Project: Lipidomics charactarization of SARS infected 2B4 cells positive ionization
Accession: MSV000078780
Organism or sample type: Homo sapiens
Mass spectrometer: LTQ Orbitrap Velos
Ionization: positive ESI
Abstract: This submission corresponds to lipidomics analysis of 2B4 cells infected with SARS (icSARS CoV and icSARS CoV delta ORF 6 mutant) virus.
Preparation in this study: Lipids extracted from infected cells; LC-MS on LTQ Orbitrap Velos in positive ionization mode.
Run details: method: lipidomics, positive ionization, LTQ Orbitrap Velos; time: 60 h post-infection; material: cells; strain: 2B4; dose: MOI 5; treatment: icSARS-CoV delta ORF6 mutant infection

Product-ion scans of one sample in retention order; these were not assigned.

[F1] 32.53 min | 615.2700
m/e          Height
=========================
239.2022     27.32
240.2305     9.86
241.2299     8.75
327.2778     2.40
328.3802     1.29
339.9560     4.46
341.1663     6.96
342.0106     11.13
555.3833     1.21
558.4599     1.10
559.4301     1.02
596.6450     4.20
597.6554     18.85
598.3032     100.00
607.1496     1.39

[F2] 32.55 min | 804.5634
m/e          Height
=========================
183.9853     25.63
605.5820     100.00
619.5563     26.49
785.6520     1.12
786.6262     5.81

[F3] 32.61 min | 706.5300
m/e          Height
=========================
184.0278     100.00
185.0191     19.25
186.0198     7.43
331.3705     2.74
339.9894     15.56
349.3162     10.95
496.1927     2.85
510.2153     2.87
524.1486     4.45
538.1655     4.18
552.2179     5.03
566.2220     4.51
580.2310     4.86
594.2431     4.26
608.2490     4.20
622.2797     3.41
636.2787     3.46
650.3481     4.68

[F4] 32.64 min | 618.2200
m/e          Height
=========================
240.2416     6.57
265.2324     12.53
277.2948     11.47
279.1705     18.41
280.1331     22.60
333.2139     12.25
339.3008     12.03
341.2767     100.00
342.2801     30.44
477.4412     7.40
543.5765     8.65
558.4600     9.88
561.3875     21.64
562.3773     48.77
582.5106     14.08
599.5825     49.75
600.4584     70.49
601.2965     57.09

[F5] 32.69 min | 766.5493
m/e          Height
=========================
184.0178     100.00
185.0726     3.40
364.3073     5.02
377.2982     3.38
390.2783     3.58
403.2957     10.73
406.2404     4.92
581.6293     4.35
583.3776     2.84
607.6555     3.12
625.5408     76.86
626.6316     3.02
668.6141     6.41
679.4574     4.46
706.5594     11.76
707.5104     3.58
748.5594     31.18
749.5277     27.42

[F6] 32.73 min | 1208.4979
m/e          Height
=========================
483.2542     16.52
517.4503     15.80
522.3542     28.25
582.2775     18.12
678.3768     16.56
749.5223     37.70
837.4216     38.45
865.7571     16.99
893.3180     49.10
895.6293     17.58
905.4956     17.61
1066.9335    18.64
1087.7174    15.65
1158.4155    23.71
1165.9655    27.10
1189.8849    100.00
1190.8894    41.60
1191.8202    18.53

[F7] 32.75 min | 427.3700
m/e          Height
=========================
111.0242     1.93
129.0042     6.85
141.0895     1.52
185.0818     44.63
203.0911     16.38
269.1824     50.54
287.1945     9.06
297.1753     27.08
315.2110     100.00
341.2047     1.14
371.2250     2.72
409.3443     2.45

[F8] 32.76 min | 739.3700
m/e          Height
=========================
93.0694      1.77
95.0849      5.84
97.1005      2.04
98.9836      3.21
107.0847     1.87
109.1003     3.39
121.1001     4.25
135.1157     4.46
136.9989     2.39
149.1315     2.48
155.0092     31.25
184.0719     100.00
185.0757     10.28
211.0349     15.50
247.2397     2.81
265.2508     5.91
303.2664     2.13
401.2417     3.84

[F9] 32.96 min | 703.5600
m/e          Height
=========================
184.0181     100.00
185.0105     23.16
186.0082     9.00
685.5865     18.99

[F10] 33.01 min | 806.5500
m/e          Height
=========================
183.9863     100.00
184.9760     19.91
185.9715     5.04
480.3902     1.68
495.3581     1.17
535.4413     1.11
605.5862     2.59
606.6374     4.69
607.5667     20.14
619.5622     1.41
620.5468     1.12
621.6252     8.17
652.5795     1.25
665.5549     3.70
747.5334     1.09
788.0082     3.63
788.6497     16.31
789.5715     1.72

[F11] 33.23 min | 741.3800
m/e          Height
=========================
184.0108     5.61
303.3090     1.67
365.2996     2.55
367.3674     1.86
377.2834     1.94
378.3499     2.04
421.2568     1.66
600.5324     25.22
604.6005     2.52
605.6707     2.98
617.5482     2.51
643.6786     2.25
678.3610     6.93
682.5063     4.35
706.2837     2.33
722.7388     3.06
723.6854     18.57
724.3843     100.00

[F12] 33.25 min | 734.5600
m/e          Height
=========================
184.0410     91.46
184.8839     6.66
186.0583     2.17
339.9740     1.43
377.3780     1.26
478.3616     1.86
482.4520     1.74
496.3389     19.54
549.5286     6.62
593.5605     3.08
673.6121     2.24
675.3222     1.29
678.4084     1.31
716.5925     100.00
717.5202     2.38

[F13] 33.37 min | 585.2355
m/e          Height
=========================
95.0849      3.41
109.1003     3.11
123.1163     1.57
211.2031     1.52
253.0967     1.19
267.1111     1.87
297.1703     1.39
298.3072     2.66
323.1742     2.36
340.0016     3.44
340.3508     1.05
361.1539     2.08
417.2148     23.30
455.2675     1.54
473.2773     100.00
511.3324     1.46
529.3388     24.28
549.4032     1.95

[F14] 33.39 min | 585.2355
m/e          Height
=========================
211.1410     8.41
269.2567     1.50
271.1447     1.00
298.2805     1.46
339.9765     5.44
473.2662     7.80
528.3920     1.52
529.3579     100.00
530.5401     1.08
549.4097     2.87
566.5484     1.71
567.6227     13.11
568.2490     36.08

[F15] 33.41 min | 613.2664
m/e          Height
=========================
239.2068     38.87
339.9992     14.17
596.1823     100.00
596.8782     2.02

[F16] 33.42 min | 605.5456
m/e          Height
=========================
135.0405     1.90
137.0261     1.31
149.0572     1.53
151.0446     1.27
163.0453     1.12
165.0612     1.59
247.1700     6.08
249.1916     2.05
265.1931     28.98
266.1981     1.51
267.2122     11.08
321.2348     6.16
341.2384     2.67
531.5158     4.80
549.3204     24.55
550.2872     1.84
587.5069     1.01
605.5533     100.00

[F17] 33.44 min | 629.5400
m/e          Height
=========================
163.0808     2.83
189.0987     2.34
201.0773     2.26
203.1179     3.42
267.2214     4.68
270.2158     2.33
271.2156     8.02
289.2031     6.12
327.2254     2.76
341.2794     100.00
342.2852     42.04
343.2770     20.78
345.2601     24.84
395.3535     2.24
555.4810     3.85
573.4702     3.49
611.5045     4.47
612.3895     2.36

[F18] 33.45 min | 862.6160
m/e          Height
=========================
120.9651     6.48
143.9355     3.15
146.9804     12.82
184.0719     100.00
188.1550     3.02
207.9967     21.41
225.9677     3.10
236.0270     12.84
252.2717     2.95
264.2668     14.70
283.0168     4.94
299.7594     3.00
543.4368     7.17
611.7113     2.89
623.5877     2.90
677.5320     4.17
835.7193     2.98
851.6226     2.83

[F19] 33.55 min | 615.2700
m/e          Height
=========================
239.1720     25.27
240.2543     7.65
241.1884     7.07
311.3042     1.11
327.3994     4.39
340.0929     4.25
341.4245     10.80
342.1465     8.53
524.8521     2.17
534.2727     1.02
558.8930     1.96
559.6253     2.65
596.8569     4.64
598.1584     100.00
606.0724     1.14
607.1042     4.32

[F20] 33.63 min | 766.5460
m/e          Height
=========================
184.0034     100.00
184.9414     4.47
364.2314     4.46
375.2806     4.04
403.2628     15.56
406.3430     3.55
581.5686     3.60
583.5018     4.42
623.6070     2.81
624.5330     2.72
625.5240     74.76
668.4871     4.93
679.4731     54.74
706.4853     12.51
707.5065     5.55
748.5165     25.68
749.5109     28.64
766.5510     6.34

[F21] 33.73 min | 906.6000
m/e          Height
=========================
184.1070     12.02
283.1492     11.94
304.3389     13.23
605.5771     10.70
607.6960     14.43
624.5467     18.80
645.6743     16.05
646.6006     85.01
661.7457     13.18
819.5065     13.38
846.7349     9.57
847.6820     14.11
848.6805     20.73
870.8166     12.12
871.4447     16.53
876.4742     18.32
888.5948     100.00
889.7578     31.18

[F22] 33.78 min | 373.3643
m/e          Height
=========================
75.0681      1.84
93.0147      67.68
127.1391     1.67
169.1597     1.90
183.1152     2.97
197.2236     2.62
211.1926     2.80
261.1693     2.81
281.2221     9.84
297.2873     2.23
303.2357     2.21
312.3014     2.31
316.3800     5.51
317.1359     11.75
327.2287     4.79
354.2708     1.74
355.3054     100.00
356.9107     23.47

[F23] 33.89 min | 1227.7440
m/e          Height
=========================
520.6167     26.81
753.7010     12.61
783.3595     12.24
844.7466     38.99
862.6315     26.07
898.6320     17.10
899.4811     12.13
900.6063     24.01
990.6838     16.26
1006.7108    55.96
1008.7178    31.15
1024.6902    53.96
1042.6240    15.84
1065.7578    30.59
1154.8270    13.88
1164.9304    14.16
1192.7792    28.10
1209.8458    100.00

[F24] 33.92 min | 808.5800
m/e          Height
=========================
183.9932     100.00
184.9463     4.51
482.3566     25.27
537.4047     9.64
621.5427     7.24
623.5355     8.20
628.7233     2.70
649.4869     15.78
650.4625     25.93
654.6727     3.50
666.4759     4.80
667.5387     10.67
677.5209     5.62
678.5400     9.82
749.5473     6.87
762.6100     3.63
790.5794     89.31
791.5855     6.22

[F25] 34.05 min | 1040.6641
m/e          Height
=========================
536.4651     18.01
537.0998     1.50
554.5469     2.82
698.6730     4.64
716.5007     1.53
860.6917     10.40
878.7176     6.93
935.7083     1.04
1022.7370    100.00
1031.7159    1.31

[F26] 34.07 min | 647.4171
m/e          Height
=========================
479.2312     11.06
535.2932     75.83
591.3555     100.00
647.4175     64.99

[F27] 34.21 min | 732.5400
m/e          Height
=========================
184.0108     100.00
185.0169     27.71
186.0066     10.33
591.5219     1.06

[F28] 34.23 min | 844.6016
m/e          Height
=========================
95.0849      6.17
97.1005      3.83
107.0845     1.61
109.1003     3.76
111.1159     1.54
121.1002     4.10
123.1160     2.24
135.1158     3.79
149.1311     2.12
184.0720     14.67
252.2665     14.34
256.2617     2.05
264.2666     100.00
282.2769     11.66
339.2865     1.68
352.2822     1.72
504.5093     2.88
659.5914     4.37

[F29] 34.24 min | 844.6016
m/e          Height
=========================
264.2097     17.15
265.2005     1.03
490.4877     1.30
502.5093     19.29
503.5178     1.65
504.5539     3.47
505.3746     1.01
506.2489     1.10
520.4991     20.02
521.5552     2.24
659.5998     100.00
660.2709     3.84
682.5821     1.97
826.6213     1.46

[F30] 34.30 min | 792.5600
m/e          Height
=========================
183.9965     23.94
401.2469     1.92
605.5706     13.93
606.5910     19.27
607.5626     100.00
608.3019     3.21
651.5571     6.67
773.7778     1.28
774.5827     7.37

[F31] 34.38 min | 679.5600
m/e          Height
=========================
184.0057     96.83
185.0066     23.96
186.0209     5.41
340.1291     1.14
567.3276     13.78
595.3820     2.26
605.3988     3.24
607.4047     2.18
623.4028     100.00
661.4657     45.65
662.4816     3.04

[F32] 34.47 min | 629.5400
m/e          Height
=========================
163.0899     3.23
175.0614     2.40
201.1011     2.29
203.1013     3.42
267.2265     4.59
269.2733     2.74
270.1866     2.46
271.2026     9.67
289.2041     6.92
327.2474     2.91
341.2929     100.00
342.2862     43.04
343.2702     21.92
345.2696     24.41
555.5056     3.79
573.4744     4.42
611.4482     5.27
612.3948     2.28

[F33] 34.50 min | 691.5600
m/e          Height
=========================
184.0125     100.00
184.9982     33.74
185.9982     13.99
550.4915     3.71
635.4557     1.80
673.5692     19.93
674.4700     1.03

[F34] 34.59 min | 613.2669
m/e          Height
=========================
221.2611     1.25
239.2119     37.99
239.8748     1.49
269.2028     1.96
327.3004     7.12
340.0115     14.93
488.5578     1.05
556.5339     1.03
557.3692     6.87
594.5805     2.33
596.1805     100.00
596.9377     1.76

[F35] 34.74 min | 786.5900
m/e          Height
=========================
184.0151     100.00
185.0002     4.92
186.0944     1.26
482.3866     2.11
504.4110     2.05
522.3714     6.85
601.5295     28.74
603.6076     1.70
629.5148     1.16
632.6761     2.59
645.5074     15.04
646.4739     1.21
649.6233     1.26
725.5677     2.63
727.5151     7.56
743.5916     1.54
768.6266     25.83
769.5087     4.24

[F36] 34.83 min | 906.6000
m/e          Height
=========================
282.9506     11.98
286.8437     12.15
578.4137     12.93
605.7231     16.72
606.7609     14.33
607.5838     14.50
619.2484     10.97
622.5988     14.10
624.6765     10.75
645.7112     28.30
646.6007     71.73
650.7205     12.02
821.4482     24.13
846.5510     11.87
847.5254     31.93
888.6614     100.00
889.7919     19.96
895.9044     14.40

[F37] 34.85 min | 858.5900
m/e          Height
=========================
183.9883     100.00
184.9848     18.75
185.9907     4.92
282.9531     19.37
577.5298     7.01
598.5176     2.24
599.5589     6.04
651.5788     4.08
659.5999     4.76
673.5703     29.08
674.5355     4.64
760.6157     2.66
771.6071     12.38
772.4905     2.85
798.5596     2.44
799.6121     3.76
840.6099     11.55
841.6709     6.71

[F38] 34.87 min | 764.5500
m/e          Height
=========================
184.0032     100.00
184.9633     8.32
454.3234     3.67
526.2896     2.42
552.3602     2.85
577.4976     4.28
578.5870     4.71
579.5387     36.38
581.5995     3.25
605.5804     6.58
609.6032     2.17
621.5078     2.85
622.5144     6.48
623.5145     79.39
624.2142     3.30
627.6044     4.23
705.5060     2.76
746.5212     10.44

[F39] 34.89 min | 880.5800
m/e          Height
=========================
183.9937     100.00
283.0252     14.29
556.6110     81.30
578.5627     10.15
579.5924     15.89
580.6133     7.97
581.5500     8.46
605.5940     12.89
606.5491     12.23
607.6477     11.61
621.4384     41.89
681.5940     6.98
695.6158     15.69
718.5605     7.76
793.4637     28.76
821.6459     30.47
862.6393     79.64
863.6738     9.63

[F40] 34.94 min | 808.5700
m/e          Height
=========================
184.0104     100.00
184.9994     17.61
186.0284     4.72
480.4279     2.30
537.4000     5.48
621.5143     4.34
623.5782     2.59
648.4979     2.67
649.4850     14.32
650.4822     14.17
666.4384     3.99
667.5948     6.49
677.5168     2.44
678.4863     8.39
694.4949     4.41
749.5812     3.67
762.6318     4.59
790.5757     10.82

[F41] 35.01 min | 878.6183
m/e          Height
=========================
183.9897     9.45
536.5023     26.25
551.4709     2.98
554.5275     4.59
577.5258     32.71
578.5962     14.09
579.5649     38.92
603.6005     2.64
604.5537     4.23
605.5639     31.79
693.7481     5.02
695.5712     9.33
698.6998     3.66
791.5467     5.19
819.5120     47.41
820.5477     5.00
860.6398     100.00
861.7600     12.11

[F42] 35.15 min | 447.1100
m/e          Height
=========================
91.0568      10.13
149.0436     30.21
151.0403     13.17
165.0899     10.96
167.0541     7.82
225.0426     5.10
227.0375     4.11
326.9823     8.06
341.0150     7.64
342.0147     5.89
343.0129     43.72
344.9925     6.73
359.0254     15.73
360.0260     12.81
361.0228     100.00
409.3036     48.28
410.3066     42.15
411.3093     4.69

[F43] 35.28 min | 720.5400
m/e          Height
=========================
184.0037     100.00
185.0091     25.73
186.0202     8.75
336.2516     1.59
359.2255     4.81
362.2025     16.05
385.3430     1.22
579.5152     1.39
596.5086     1.07
702.5756     8.03

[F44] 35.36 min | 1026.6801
m/e          Height
=========================
520.6447     12.55
521.6084     15.91
522.4893     10.41
538.6674     4.05
539.8755     2.96
540.6339     9.20
683.8324     2.69
684.6791     2.72
702.6397     2.89
841.7579     5.76
846.7145     9.45
862.3506     1.92
863.6349     1.75
864.7083     9.60
950.0334     4.13
1007.4753    3.20
1008.7022    100.00
1009.7653    2.30

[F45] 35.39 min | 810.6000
m/e          Height
=========================
184.0211     100.00
185.0202     5.16
186.0386     3.02
482.3707     29.52
490.3939     5.95
508.4093     2.42
625.5670     34.79
630.6790     9.65
648.6777     4.62
651.5093     2.26
652.4971     2.73
669.5665     10.23
723.5555     2.05
750.6301     3.73
751.5938     4.32
767.4926     2.38
792.6410     20.98
793.5889     6.34

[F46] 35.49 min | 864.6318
m/e          Height
=========================
164.0640     2.84
184.0719     100.00
185.1893     2.81
196.2050     2.94
197.8603     2.81
243.3047     3.13
259.8658     3.01
266.2858     4.30
284.2925     12.57
302.3007     6.15
325.7438     2.80
374.0488     2.87
411.1107     3.14
469.0032     3.07
522.5202     59.13
540.5285     5.71
760.0479     3.16
862.3761     3.38

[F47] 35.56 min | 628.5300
m/e          Height
=========================
171.1157     1.05
203.1072     3.63
204.1161     1.57
253.1973     1.96
254.1975     3.62
269.1764     6.76
270.1862     4.10
287.1743     1.30
339.2758     1.89
340.1843     2.46
341.2705     100.00
342.2635     69.09
343.2292     3.07
344.2492     1.74
395.2819     1.92
396.2676     1.75
610.6801     2.38
611.2994     10.99

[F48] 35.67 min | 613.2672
m/e          Height
=========================
221.2115     1.02
239.1751     41.55
269.2521     1.59
327.2668     5.51
339.9729     16.54
501.4807     1.73
556.4783     1.34
557.3842     21.97
594.4387     1.77
595.5422     11.04
596.2662     100.00

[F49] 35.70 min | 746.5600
m/e          Height
=========================
184.0185     100.00
185.0375     20.72
186.0218     7.11
339.3029     1.45
359.2950     4.51
362.2672     2.84
386.2431     5.20
388.2707     17.47
408.2653     1.81
605.5903     8.59
622.5498     1.13
728.5270     6.93
729.6165     1.15

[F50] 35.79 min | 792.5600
m/e          Height
=========================
183.9984     30.81
185.0323     2.26
401.3036     1.08
464.3585     1.05
593.5934     1.51
605.5627     12.22
606.5734     18.18
607.5673     100.00
623.5402     1.36
651.5569     17.44
733.5238     1.61
758.6707     1.06
774.5220     7.65

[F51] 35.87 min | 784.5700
m/e          Height
=========================
184.0078     100.00
184.9951     20.13
186.0056     8.45
207.9885     1.27
464.3732     2.51
577.6060     1.12
599.5430     4.46
643.5574     10.57
697.5034     2.05
723.6085     1.52
724.5972     1.00
725.5991     3.14
741.5341     1.06
749.5211     1.25
766.6017     8.63
767.5236     1.25

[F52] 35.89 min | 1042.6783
m/e          Height
=========================
538.5524     17.29
556.5370     100.00
557.3970     2.23
718.6171     26.34
880.6246     21.81
1024.7853    7.11
1025.5621    1.50

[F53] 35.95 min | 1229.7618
m/e          Height
=========================
366.1429     18.77
522.5454     18.99
540.5394     75.78
743.7076     19.85
751.2916     5.68
864.5837     48.19
869.8553     7.43
870.4711     6.70
905.7627     8.02
1026.6624    100.00
1034.6580    5.70
1067.8737    31.20
1096.6422    6.15
1158.8607    5.86
1160.6139    8.41
1210.8003    9.90
1218.6115    9.68
1229.7732    25.37

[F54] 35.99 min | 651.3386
m/e          Height
=========================
181.1347     1.15
183.9902     5.15
185.0694     1.11
193.0549     1.49
195.1735     1.22
277.2277     7.97
295.2327     76.37
321.9652     34.52
341.2776     5.15
367.2233     1.04
459.2661     1.01
539.2911     1.94
594.5336     2.35
595.3579     34.08
632.6353     4.36
634.2350     100.00

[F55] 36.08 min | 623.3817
m/e          Height
=========================
95.0850      1.03
104.1063     1.63
184.0723     1.10
305.0914     2.50
361.1535     1.79
399.1326     5.87
455.1946     38.18
511.2572     100.00
567.3195     10.23

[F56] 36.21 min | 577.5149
m/e          Height
=========================
93.0692      10.58
95.0849      100.00
97.1005      41.53
107.0846     10.41
109.1003     60.74
111.1159     18.38
121.1002     35.18
123.1159     32.71
135.1157     32.47
137.1312     13.60
149.1311     16.30
151.1467     10.17
239.2354     10.90
265.2503     21.02
298.3082     16.47
299.3118     9.23
465.2516     18.47
577.5101     84.62

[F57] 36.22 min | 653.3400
m/e          Height
=========================
277.3379     4.35
278.3178     2.36
295.2595     41.60
296.2638     17.86
297.2675     18.19
321.9932     12.68
322.9956     6.90
323.9803     17.49
341.2209     8.61
342.3422     2.78
367.3940     4.02
369.2321     3.81
529.5295     2.38
596.3777     4.89
597.3448     16.32
634.7581     11.00
635.6235     14.75
636.3356     100.00

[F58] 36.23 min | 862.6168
m/e          Height
=========================
120.9651     4.28
182.1888     4.59
184.0720     100.00
184.7809     3.52
207.9970     23.12
225.7980     3.62
236.0277     21.34
264.2672     8.67
523.5748     3.65
532.1460     3.39
552.3796     3.40
605.5302     4.59
618.5783     3.50
659.0722     3.49
712.6207     3.60
725.3979     4.55
758.7621     3.70
775.5168     8.14

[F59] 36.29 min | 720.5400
m/e          Height
=========================
184.0211     100.00
185.0129     26.25
186.0159     10.35
238.1952     2.31
336.2164     50.29
357.2359     2.80
359.2946     1.22
360.2967     2.22
362.2398     4.95
364.2436     7.50
385.2440     23.57
558.6182     2.10
579.4973     3.30
596.4974     2.12
702.4990     14.49

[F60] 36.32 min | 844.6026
m/e          Height
=========================
95.0849      1.53
97.0278      1.05
97.1005      1.01
109.1003     1.24
121.1002     1.25
184.0719     21.01
236.0272     1.22
252.2666     10.41
256.2614     2.57
264.2665     100.00
265.2513     1.04
282.2769     10.89
490.4940     1.42
502.4945     3.04
504.5102     5.14
520.5049     5.21
659.5925     7.48
